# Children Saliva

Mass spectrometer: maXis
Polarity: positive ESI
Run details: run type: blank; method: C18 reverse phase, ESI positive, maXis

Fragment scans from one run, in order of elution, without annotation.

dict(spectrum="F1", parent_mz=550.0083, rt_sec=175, MZ=[526.995,527.504,537.511,115.956,526.018,494.860,301.369,417.338,529.117,133.975], rel=[1000,937,296,284,284,251,249,227,227,218])

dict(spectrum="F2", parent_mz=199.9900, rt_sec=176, MZ=[158.964,176.973,128.949,158.005,116.975,149.979,96.960,135.945,182.998,148.976], rel=[1000,426,303,246,213,213,167,167,152,148])

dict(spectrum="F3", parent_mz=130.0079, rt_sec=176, MZ=[130.007,83.087,90.008,89.942,117.980,102.013,95.048,99.011], rel=[1000,206,183,147,144,131,115,38])

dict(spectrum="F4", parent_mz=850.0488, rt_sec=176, MZ=[808.003,850.046,451.954,808.995,317.930,369.933,431.966,337.918,381.943,580.325], rel=[1000,317,195,165,108,99,80,77,70,67])

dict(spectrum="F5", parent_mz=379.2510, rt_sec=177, MZ=[209.048,379.248,210.050,361.244,193.054,342.357,317.184,176.998,171.092,335.238], rel=[1000,877,412,406,323,313,266,254,245,236])

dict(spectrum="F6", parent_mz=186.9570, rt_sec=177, MZ=[181.951,163.112,163.939,114.972,145.932,186.960,164.117,145.105,146.961,169.980], rel=[1000,811,651,625,625,532,421,287,284,250])

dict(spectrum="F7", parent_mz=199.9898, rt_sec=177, MZ=[117.935,158.965,158.007,176.018,176.991,182.963,100.077,96.940,135.019,106.987], rel=[1000,755,626,619,619,607,428,393,346,319])

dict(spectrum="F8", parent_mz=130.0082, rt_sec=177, MZ=[130.007,113.964,102.012,86.017,111.978,113.067,88.982,96.955,120.026,114.978], rel=[1000,493,423,414,321,321,312,260,260,247])

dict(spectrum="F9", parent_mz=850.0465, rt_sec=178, MZ=[807.992,850.050,809.008,175.992,193.003,594.820,737.621,350.064,588.764,202.068], rel=[1000,280,129,127,108,97,97,95,93,80])

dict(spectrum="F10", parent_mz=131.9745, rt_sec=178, MZ=[131.975,113.963,98.984,112.017,121.969,122.015], rel=[1000,652,638,573,543,427])

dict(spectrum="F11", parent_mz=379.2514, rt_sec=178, MZ=[293.137,209.051,226.098,141.965,210.049,89.058,314.135,331.817,201.062,296.007], rel=[1000,986,662,647,619,597,597,561,554,532])

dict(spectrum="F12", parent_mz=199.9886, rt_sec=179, MZ=[158.959,158.002,176.015,148.978,135.116,135.941,172.999,167.951,127.959,133.994], rel=[1000,951,680,424,421,395,317,268,236,236])

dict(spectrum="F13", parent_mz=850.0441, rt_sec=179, MZ=[808.003,850.044,809.009,675.999,451.950,590.856,736.337,657.895,319.908,193.998], rel=[1000,458,456,135,129,121,121,116,107,103])

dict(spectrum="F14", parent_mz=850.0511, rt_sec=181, MZ=[808.000,850.041,809.005,543.953,319.935,676.987,680.429,563.971,720.431,285.012], rel=[1000,218,167,115,104,102,92,86,73,70])

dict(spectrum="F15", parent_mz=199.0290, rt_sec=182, MZ=[158.003,176.974,158.966,114.971,156.961,125.005,106.991,180.960,128.947,181.120], rel=[1000,511,431,426,292,277,234,231,197,173])

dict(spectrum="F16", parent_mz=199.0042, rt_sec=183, MZ=[158.959,158.001,199.006,174.991,157.976,146.970,158.988,106.995,183.104,176.967], rel=[1000,442,262,238,179,158,134,129,126,124])

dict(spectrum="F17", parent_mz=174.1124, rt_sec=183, MZ=[174.114,132.005,156.103,90.925,151.019,149.935,158.004,87.044,131.930,90.903], rel=[1000,527,443,312,312,205,205,199,196,188])

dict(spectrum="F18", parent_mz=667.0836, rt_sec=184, MZ=[622.027,271.155,365.130,426.054,457.998,483.134,357.215,524.921,565.789,351.965], rel=[1000,171,142,142,141,133,128,123,123,121])

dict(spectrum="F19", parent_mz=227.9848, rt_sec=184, MZ=[186.957,145.931,204.963,210.121,142.970,114.094,181.948,135.956,141.957,205.058], rel=[1000,209,181,156,154,137,137,130,125,123])

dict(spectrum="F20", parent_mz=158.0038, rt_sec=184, MZ=[158.003,106.994,116.977,125.001,97.970,97.006,102.091,141.954,135.945,153.958], rel=[1000,571,447,309,229,142,132,117,114,105])

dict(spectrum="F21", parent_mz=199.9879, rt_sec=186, MZ=[158.004,176.978,148.975,158.962,130.964,124.961,181.996,116.974,135.945,176.012], rel=[1000,361,337,303,275,206,186,176,174,168])

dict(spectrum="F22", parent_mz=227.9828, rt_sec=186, MZ=[186.955,163.939,204.967,181.950,101.943,128.155,145.931,193.157,128.949,195.003], rel=[1000,466,435,236,225,188,185,170,163,146])

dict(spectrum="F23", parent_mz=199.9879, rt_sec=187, MZ=[158.959,158.004,176.015,176.971,177.973,160.015,176.945,177.952,116.999,199.987], rel=[1000,499,471,468,400,326,280,280,255,231])

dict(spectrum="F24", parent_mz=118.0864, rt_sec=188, MZ=[118.087,102.056,102.989], rel=[1000,181,147])

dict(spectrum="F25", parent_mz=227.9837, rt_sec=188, MZ=[186.955,181.948,210.183,145.930,128.952,227.983,149.938,118.967,163.939,142.976], rel=[1000,170,167,166,146,139,136,130,130,114])

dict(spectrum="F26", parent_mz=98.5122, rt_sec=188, MZ=[87.005,78.001,96.007], rel=[1000,596,479])

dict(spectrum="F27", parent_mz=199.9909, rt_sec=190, MZ=[158.964,158.002,176.011,176.967,159.971,148.975,199.992,181.161,128.950,125.008], rel=[1000,871,802,410,386,373,370,365,317,272])

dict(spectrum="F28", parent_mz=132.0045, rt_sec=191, MZ=[113.963,122.023,129.025,96.052,113.055,89.946,111.016,95.053,121.969,115.005], rel=[1000,257,255,232,169,166,159,141,141,109])

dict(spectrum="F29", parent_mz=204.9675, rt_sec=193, MZ=[174.114,204.966,149.044,186.956,113.967,192.087,101.941,128.951,85.063,187.960], rel=[1000,695,479,386,382,375,371,351,332,313])

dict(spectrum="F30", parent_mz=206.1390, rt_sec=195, MZ=[206.143,113.964,145.933,164.106,159.006,163.938,102.055,188.118,166.940], rel=[1000,229,217,199,164,157,143,125,69])

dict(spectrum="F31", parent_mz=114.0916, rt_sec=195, MZ=[114.091,103.507], rel=[1000,31])

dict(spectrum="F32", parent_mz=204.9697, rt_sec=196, MZ=[186.114,180.065,186.966,163.014,174.110,95.048,106.992,142.086,204.970], rel=[1000,750,543,536,514,479,472,350,279])

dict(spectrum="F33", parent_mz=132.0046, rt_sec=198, MZ=[113.964,132.008,88.013,112.021,121.973,103.950,122.017,113.056,88.981,90.904], rel=[1000,633,293,281,253,244,216,194,167,145])

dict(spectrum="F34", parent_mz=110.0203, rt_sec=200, MZ=[110.020,99.015,87.005,77.998,96.012,89.009,102.016,99.123,98.012,100.049], rel=[1000,422,395,153,107,96,69,37,30,20])

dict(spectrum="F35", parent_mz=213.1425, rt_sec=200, MZ=[213.142,195.132,127.029,149.939,177.126,170.958,191.053,197.113,167.140,100.036], rel=[1000,161,60,51,48,45,44,43,42,42])

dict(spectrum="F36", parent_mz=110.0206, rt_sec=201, MZ=[87.006,110.021,78.001,90.007,99.014,88.941], rel=[1000,975,334,198,148,68])

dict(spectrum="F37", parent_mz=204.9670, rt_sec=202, MZ=[186.959,158.002,102.057,163.943,136.932,188.957,145.932,158.117,176.012,125.092], rel=[1000,889,778,660,555,537,524,500,414,407])

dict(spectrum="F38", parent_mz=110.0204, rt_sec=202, MZ=[110.019,87.004,99.013,96.005,89.007,98.016,81.939,90.007,83.905,91.915], rel=[1000,714,642,138,104,102,82,74,34,24])

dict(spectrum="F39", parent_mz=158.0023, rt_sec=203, MZ=[158.003,106.992,116.977,117.937,124.998,135.945,128.984,135.981,128.947,131.975], rel=[1000,987,625,207,186,161,159,142,140,128])

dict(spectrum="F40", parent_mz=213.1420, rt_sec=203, MZ=[213.139,131.932,85.104,195.129,167.021,127.029,172.958,196.129,125.979,172.025], rel=[1000,153,127,119,108,101,98,94,86,84])

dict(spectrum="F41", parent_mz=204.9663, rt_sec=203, MZ=[176.014,187.114,181.952,132.005,165.933,174.081,121.966,145.932,76.082,176.995], rel=[1000,608,467,448,429,420,401,392,373,354])

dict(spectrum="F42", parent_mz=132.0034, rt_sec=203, MZ=[113.968,121.966,111.024,95.048,85.014,88.012,115.036,132.006,113.058,90.906], rel=[1000,776,300,266,255,255,246,244,229,187])

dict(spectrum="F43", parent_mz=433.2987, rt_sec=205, MZ=[433.296,178.997,213.009,164.984,267.097,413.219,215.020,219.153,281.095,411.841], rel=[1000,556,266,178,178,174,170,166,154,154])

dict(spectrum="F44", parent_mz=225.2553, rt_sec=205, MZ=[159.969,83.086,202.968,154.037,184.960,208.001,155.973,182.983,200.996,149.135], rel=[1000,621,578,545,488,479,469,450,370,365])

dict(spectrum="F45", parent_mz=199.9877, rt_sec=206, MZ=[158.003,176.011,176.973,158.960,124.999,135.943,146.957,96.961,117.935,171.952], rel=[1000,634,520,347,327,292,235,193,184,184])

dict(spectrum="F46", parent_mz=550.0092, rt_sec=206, MZ=[527.504,526.992,115.960,414.845,470.988,511.004,341.240,276.899,538.483,301.915], rel=[1000,781,507,474,412,380,376,361,361,343])

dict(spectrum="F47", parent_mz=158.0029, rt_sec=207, MZ=[106.992,158.005,116.975,128.953,117.938,115.051,125.001,135.941,153.954,131.974], rel=[1000,966,417,362,241,171,161,155,145,143])

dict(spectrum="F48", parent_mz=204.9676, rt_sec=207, MZ=[186.954,186.112,103.074,92.062,175.135,89.937,102.057,190.141,106.995,114.976], rel=[1000,936,901,723,709,681,674,525,504,482])

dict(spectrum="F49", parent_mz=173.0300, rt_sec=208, MZ=[132.005,148.979,150.015,104.007,156.099,131.113,146.116,168.026,89.933,130.011], rel=[1000,690,600,407,400,381,313,309,306,294])

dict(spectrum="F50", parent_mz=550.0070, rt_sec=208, MZ=[526.995,528.995,527.488,538.483,539.001,318.055,508.971,197.196,291.893,267.152], rel=[1000,333,279,264,262,254,237,215,213,200])

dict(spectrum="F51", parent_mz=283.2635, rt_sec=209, MZ=[283.266,155.179,247.235,239.143,121.097,265.181,270.308,85.102,110.102,182.052], rel=[1000,493,460,313,270,270,247,243,243,240])

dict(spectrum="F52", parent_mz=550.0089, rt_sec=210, MZ=[526.989,527.492,281.245,539.521,432.470,444.203,365.134,538.492,115.958,226.919], rel=[1000,489,279,271,255,247,245,242,239,239])

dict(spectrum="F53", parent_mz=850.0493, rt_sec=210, MZ=[808.002,850.047,809.001,560.860,808.144,682.786,502.815,514.164,721.750,761.418], rel=[1000,331,147,99,97,95,89,74,74,72])

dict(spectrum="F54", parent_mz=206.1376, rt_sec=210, MZ=[206.141,186.955,163.939,187.113,188.122,189.129,170.120,176.970,178.992,181.959], rel=[1000,235,184,172,163,158,144,121,93,67])

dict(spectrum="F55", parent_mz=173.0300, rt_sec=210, MZ=[150.016,132.003,131.932,149.940,156.099,129.089,101.013,149.014,173.032,133.008], rel=[1000,896,695,448,170,166,157,143,135,86])

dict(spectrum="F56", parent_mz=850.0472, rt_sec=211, MZ=[807.998,850.045,809.008,675.988,341.988,372.993,319.928,788.334,248.917,185.988], rel=[1000,508,249,94,88,83,83,83,82,76])

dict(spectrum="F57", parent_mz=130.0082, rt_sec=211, MZ=[130.009,78.997,87.003,102.113,112.039,97.010,79.029], rel=[1000,193,118,116,103,91,67])

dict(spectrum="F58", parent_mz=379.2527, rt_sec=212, MZ=[379.250,193.048,236.897,293.140,210.049,277.140,194.049,173.155,265.250,351.103], rel=[1000,416,260,212,175,158,144,135,135,135])

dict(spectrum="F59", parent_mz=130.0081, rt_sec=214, MZ=[130.009,88.980,86.011,113.059,117.002,89.960,78.997,111.971,100.895], rel=[1000,224,133,112,112,103,96,90,75])

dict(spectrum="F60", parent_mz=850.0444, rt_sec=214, MZ=[808.000,850.045,809.002,317.951,175.989,655.975,517.880,431.973,527.539,806.733], rel=[1000,597,149,144,133,108,105,104,95,93])

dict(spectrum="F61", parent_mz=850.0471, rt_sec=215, MZ=[808.001,850.055,675.973,809.001,543.955,339.011,806.350,212.925,525.300,730.680], rel=[1000,633,191,170,94,83,81,74,74,73])

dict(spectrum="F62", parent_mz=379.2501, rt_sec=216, MZ=[209.050,379.249,193.053,172.956,229.035,319.971,298.864,362.027,295.154,276.828], rel=[1000,877,447,268,217,217,200,200,188,179])

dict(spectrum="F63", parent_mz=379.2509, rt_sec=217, MZ=[379.250,209.045,193.054,213.881,361.248,298.087,151.095,228.163,133.962,175.115], rel=[1000,312,157,133,127,123,118,107,102,97])

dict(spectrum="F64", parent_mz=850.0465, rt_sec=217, MZ=[808.003,850.055,808.995,437.474,476.873,262.962,808.327,813.185,723.431,807.660], rel=[1000,381,200,75,74,65,65,58,56,55])

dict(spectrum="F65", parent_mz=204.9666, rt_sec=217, MZ=[186.957,162.963,135.992,174.127,158.991,146.961,127.115,187.120,201.974,88.975], rel=[1000,702,649,558,548,539,418,418,336,327])

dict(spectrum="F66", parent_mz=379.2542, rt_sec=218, MZ=[379.256,193.056,209.046,362.241,327.168,210.053,151.023,305.119,240.914,222.926], rel=[1000,603,371,347,329,303,271,235,229,221])

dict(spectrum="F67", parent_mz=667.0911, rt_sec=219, MZ=[622.026,188.123,297.011,290.932,477.971,622.084,248.917,425.171,373.738,270.000], rel=[1000,147,142,136,130,116,114,114,110,109])

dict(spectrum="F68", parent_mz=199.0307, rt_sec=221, MZ=[158.002,106.993,158.965,90.949,125.003,181.994,114.971,117.933,176.976,176.048], rel=[1000,590,421,305,252,243,193,188,179,176])

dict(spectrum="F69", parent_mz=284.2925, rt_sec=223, MZ=[160.970,228.013,144.048,97.099,237.077,265.251,102.126,213.125,269.261,84.088], rel=[1000,990,950,930,822,822,812,812,753,713])

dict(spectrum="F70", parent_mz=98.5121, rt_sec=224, MZ=[77.998,87.004,96.012,90.947], rel=[1000,964,741,402])

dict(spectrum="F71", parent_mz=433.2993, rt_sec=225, MZ=[433.300,164.983,180.981,336.373,213.004,328.208,125.040,300.932,198.010,363.041], rel=[1000,275,163,148,145,139,135,135,127,123])

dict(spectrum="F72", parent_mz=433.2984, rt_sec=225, MZ=[433.297,228.999,200.991,89.061,202.122,215.006,197.022,239.127,213.005,180.975], rel=[1000,478,394,370,360,354,330,330,320,316])

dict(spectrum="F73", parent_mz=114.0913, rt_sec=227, MZ=[114.092,113.965,113.066,113.019,113.094], rel=[1000,268,60,58,24])

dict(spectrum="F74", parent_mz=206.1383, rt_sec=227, MZ=[206.137,115.073,102.058,173.042,170.118,160.939,174.961,166.961], rel=[1000,329,283,252,204,187,99,40])

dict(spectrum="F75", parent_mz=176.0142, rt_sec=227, MZ=[158.002,176.017,158.034,133.928,146.955,131.006,92.982,158.112,134.006,136.072], rel=[1000,812,279,258,233,225,186,181,173,165])

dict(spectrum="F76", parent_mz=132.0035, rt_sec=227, MZ=[121.967,113.963,126.998,132.001,97.022,104.006,122.017,113.067,80.933,90.933], rel=[1000,517,412,407,395,319,269,206,181,164])

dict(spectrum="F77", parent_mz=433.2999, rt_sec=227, MZ=[433.295,229.003,164.986,249.074,317.926,430.340,314.867,393.209,232.999,247.077], rel=[1000,678,362,256,205,200,180,170,168,159])

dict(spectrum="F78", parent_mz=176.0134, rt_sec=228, MZ=[158.003,106.993,157.972,148.977,159.009,116.072,116.984,158.964,153.945,117.937], rel=[1000,954,932,886,886,875,773,773,738,682])

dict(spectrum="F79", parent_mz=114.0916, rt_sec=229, MZ=[114.091,108.959,102.006], rel=[1000,80,15])

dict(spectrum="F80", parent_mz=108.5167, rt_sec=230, MZ=[98.512,97.515,89.506,77.998,95.013,89.445,90.400,99.873], rel=[1000,635,630,405,262,73,59,37])

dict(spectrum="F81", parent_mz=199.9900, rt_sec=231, MZ=[158.960,176.970,106.994,148.984,176.014,175.979,115.924,159.141,177.998,146.961], rel=[1000,835,615,555,432,377,309,284,284,225])

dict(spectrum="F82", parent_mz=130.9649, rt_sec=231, MZ=[113.967,86.021,120.024,88.981,104.011,121.032,90.981], rel=[1000,787,669,583,575,520,488])

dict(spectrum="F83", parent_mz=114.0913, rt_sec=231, MZ=[114.090,100.943,108.962,90.947], rel=[1000,47,42,33])

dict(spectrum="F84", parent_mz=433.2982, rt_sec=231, MZ=[433.297,267.102,216.892,249.084,431.278,371.118,148.981,195.001,333.170,411.199], rel=[1000,378,358,344,318,307,301,297,274,267])

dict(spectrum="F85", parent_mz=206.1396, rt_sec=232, MZ=[206.139,186.954,160.988,184.070,166.092,100.933,117.009,181.945,188.128,124.953], rel=[1000,833,542,503,480,419,397,346,229,129])

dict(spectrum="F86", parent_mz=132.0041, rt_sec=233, MZ=[132.005,114.961,82.922], rel=[1000,171,26])

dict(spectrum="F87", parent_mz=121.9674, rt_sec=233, MZ=[121.965,113.964,104.007], rel=[1000,916,117])

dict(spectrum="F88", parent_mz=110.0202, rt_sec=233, MZ=[110.020,87.005,99.013,99.951,90.011,82.996,98.012,96.008,99.110,99.126], rel=[1000,649,487,126,125,95,79,58,28,15])

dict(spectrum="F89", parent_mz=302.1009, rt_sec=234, MZ=[283.267,284.269,178.944,279.089,258.987,194.986,178.963,235.966,280.084,223.982], rel=[1000,802,798,754,707,496,492,440,440,401])

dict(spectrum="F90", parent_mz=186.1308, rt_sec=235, MZ=[163.116,186.128,127.095,163.941,168.103,145.101,124.970,105.939,141.977,145.931], rel=[1000,734,286,276,244,202,153,132,129,122])

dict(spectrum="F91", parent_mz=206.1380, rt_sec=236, MZ=[206.136,180.991,186.956,164.081,144.968,95.082,173.995,163.029,186.085,107.974], rel=[1000,233,233,197,191,187,173,171,161,155])

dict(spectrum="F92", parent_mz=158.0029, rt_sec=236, MZ=[106.992,158.006,116.977,125.002,107.953,146.961,130.006,96.962,97.968,134.988], rel=[1000,888,629,423,200,192,188,159,155,150])

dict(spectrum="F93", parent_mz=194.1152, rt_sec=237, MZ=[194.118,151.950,155.970,169.951,171.035,136.074,111.937,177.126,142.975,166.118], rel=[1000,668,546,420,405,370,336,336,317,294])

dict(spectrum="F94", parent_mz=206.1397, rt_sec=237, MZ=[129.139,135.120,169.971,102.055,144.981,165.931,182.985], rel=[1000,931,862,852,693,684,485])

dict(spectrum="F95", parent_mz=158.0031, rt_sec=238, MZ=[158.003,125.006,106.991,116.977,128.947,81.036,130.007,113.965,129.982,148.022], rel=[1000,379,326,303,256,107,105,85,82,80])

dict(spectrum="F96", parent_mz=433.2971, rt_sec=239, MZ=[433.301,230.001,374.453,200.972,184.073,274.886,359.949,180.977,198.994,179.995], rel=[1000,359,329,303,291,288,249,246,243,234])

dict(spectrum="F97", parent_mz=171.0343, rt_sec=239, MZ=[148.019,130.010,131.931,139.020,98.995,135.120,113.961,89.917,145.062], rel=[1000,670,238,218,154,142,127,125,112])

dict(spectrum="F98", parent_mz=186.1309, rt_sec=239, MZ=[163.114,186.128,163.941,145.931,164.117,145.103,181.127,181.953,127.096,128.952], rel=[1000,546,362,168,165,148,110,108,105,80])

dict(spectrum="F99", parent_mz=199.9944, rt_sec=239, MZ=[158.001,176.011,181.151,159.030,194.969,176.959,158.994,177.983,150.974,109.967], rel=[1000,842,316,302,299,280,271,263,237,226])

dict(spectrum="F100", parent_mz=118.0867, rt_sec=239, MZ=[118.088,118.122,118.251], rel=[1000,152,35])

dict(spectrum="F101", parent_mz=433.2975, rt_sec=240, MZ=[433.300,179.001,410.692,249.080,352.192,194.079,269.945,240.036,347.185,359.163], rel=[1000,718,349,289,279,277,249,242,242,239])

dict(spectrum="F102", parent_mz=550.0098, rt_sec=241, MZ=[527.499,115.958,538.511,526.994,539.008,361.391,246.922,347.273,390.908,231.031], rel=[1000,656,574,446,314,280,233,233,215,213])

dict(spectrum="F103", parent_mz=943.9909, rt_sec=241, MZ=[313.241,834.688,508.921,623.185,425.109,690.837,589.894,860.815,567.859,783.081], rel=[1000,957,894,872,862,830,798,798,777,777])

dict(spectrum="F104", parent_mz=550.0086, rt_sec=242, MZ=[526.995,527.508,115.957,240.998,369.250,224.094,515.495,536.992,527.483,236.079], rel=[1000,510,422,405,398,395,371,371,367,337])

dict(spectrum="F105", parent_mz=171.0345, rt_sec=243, MZ=[130.007,148.018,129.933,147.949,149.939,151.046,126.136,157.966,131.012,128.950], rel=[1000,415,229,208,206,189,163,126,124,111])

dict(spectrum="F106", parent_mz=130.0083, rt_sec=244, MZ=[130.009,86.019,96.958,102.013], rel=[1000,390,156,92])

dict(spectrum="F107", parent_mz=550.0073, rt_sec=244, MZ=[526.991,527.493,538.503,485.667,518.998,115.962,250.911,293.888,198.112,117.961], rel=[1000,517,184,182,177,165,158,145,142,140])

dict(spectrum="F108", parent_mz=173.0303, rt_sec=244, MZ=[150.019,131.934,132.004,171.060,76.075,149.015,132.057,109.956,90.902,156.116], rel=[1000,536,253,214,198,183,167,157,139,126])

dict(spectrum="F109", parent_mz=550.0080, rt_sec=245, MZ=[526.996,527.488,538.496,515.483,296.057,550.003,527.988,115.022,402.183,529.495], rel=[1000,377,377,287,272,255,238,234,234,219])

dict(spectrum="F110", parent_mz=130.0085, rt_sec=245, MZ=[130.007,78.996,96.997,87.024,92.896,106.990,120.024,87.062,125.002,123.101], rel=[1000,253,128,120,120,116,108,107,95,55])

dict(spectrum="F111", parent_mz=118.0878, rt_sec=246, MZ=[118.087,102.058,80.941,89.936], rel=[1000,187,165,161])

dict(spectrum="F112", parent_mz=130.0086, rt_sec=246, MZ=[130.009,89.900,99.013,97.007,97.952,88.981,112.010], rel=[1000,110,99,94,74,71,66])

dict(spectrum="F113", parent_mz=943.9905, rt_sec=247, MZ=[944.002,214.129,939.514,583.326,724.439,563.780,523.892,574.686,602.364,653.163], rel=[1000,306,253,247,247,244,214,208,208,208])

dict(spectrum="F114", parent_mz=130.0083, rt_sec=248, MZ=[130.010,87.007,115.937,117.956,106.992,88.979,89.941,110.017,102.004,126.970], rel=[1000,242,240,240,233,224,222,200,168,131])

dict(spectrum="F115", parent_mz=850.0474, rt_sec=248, MZ=[807.996,850.045,809.012,563.969,676.138,675.988,821.372,838.001,782.702,660.347], rel=[1000,472,204,124,120,115,105,103,96,93])

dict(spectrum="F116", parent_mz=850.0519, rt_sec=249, MZ=[807.997,850.052,809.009,238.004,458.886,675.994,605.028,319.935,526.017,684.372], rel=[1000,414,381,149,135,129,124,116,116,116])

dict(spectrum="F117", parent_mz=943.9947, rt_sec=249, MZ=[944.004,424.250,335.071,525.630,823.361,540.002,447.999,383.264,481.782,770.568], rel=[1000,377,371,290,260,251,249,222,219,202])

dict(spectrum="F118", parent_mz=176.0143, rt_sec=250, MZ=[158.001,158.962,176.012,153.971,135.003,117.934,159.968,132.003,150.010,134.925], rel=[1000,937,820,470,339,311,276,272,240,205])
